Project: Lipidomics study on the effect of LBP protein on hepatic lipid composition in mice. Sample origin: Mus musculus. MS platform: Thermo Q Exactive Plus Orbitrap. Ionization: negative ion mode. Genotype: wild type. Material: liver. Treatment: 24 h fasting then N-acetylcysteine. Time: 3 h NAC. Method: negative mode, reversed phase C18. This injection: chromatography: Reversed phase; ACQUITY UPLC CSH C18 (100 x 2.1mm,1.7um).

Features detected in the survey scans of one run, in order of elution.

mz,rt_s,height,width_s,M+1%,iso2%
293.2121,742,7.2e4,55,-,-
241.1079,742,6.3e4,9,-,-
642.5512,744,2.7e5,7,-,-
1190.7703,744,2.7e5,44,44,-
901.6632,744,2.4e5,7,-,-
712.6092,744,2.1e5,7,-,-
755.5146,744,1.0e5,12,-,-
870.6652,744,6.9e4,12,-,-
656.5586,745,1.1e6,5,45,-
703.6003,745,3.9e5,7,49,-
618.5827,745,3.3e5,7,33,-
912.7651,745,1.3e5,8,-,-
1164.7546,745,1.1e5,23,-,-
850.6557,745,9.5e4,9,-,-
828.5816,745,8.4e4,11,-,-
939.6795,746,5.2e5,5,46,-
723.5943,746,3.0e5,4,-,-
903.7189,746,1.4e5,6,-,-
1007.6682,746,1.4e5,5,-,-
811.6709,746,9.1e4,6,-,-
856.6232,748,4.2e5,7,57,22
1072.7138,748,3.3e5,6,-,-
735.5584,748,1.9e5,7,-,-
824.6151,748,1.2e5,11,62,-
1036.7538,749,2.5e5,6,-,-
958.7216,749,1.3e5,8,-,-
215.0211,749,6.5e4,6,-,-
717.6232,749,6.1e4,8,-,-
1055.7321,751,3.0e5,10,81,-
686.5773,751,2.0e5,7,-,-
945.6919,751,1.5e5,8,63,-
904.6362,751,9.4e4,14,-,-
888.6845,751,8.1e4,10,-,-
1783.3285,751,7.1e4,10,-,-
211.4189,752,1.1e6,7,15,-
835.6485,752,7.2e5,10,52,40
211.6696,752,5.7e5,7,-,-
211.4254,752,4.8e5,7,15,-
1714.3387,752,3.6e5,7,83,62
862.6646,752,3.2e5,10,46,-
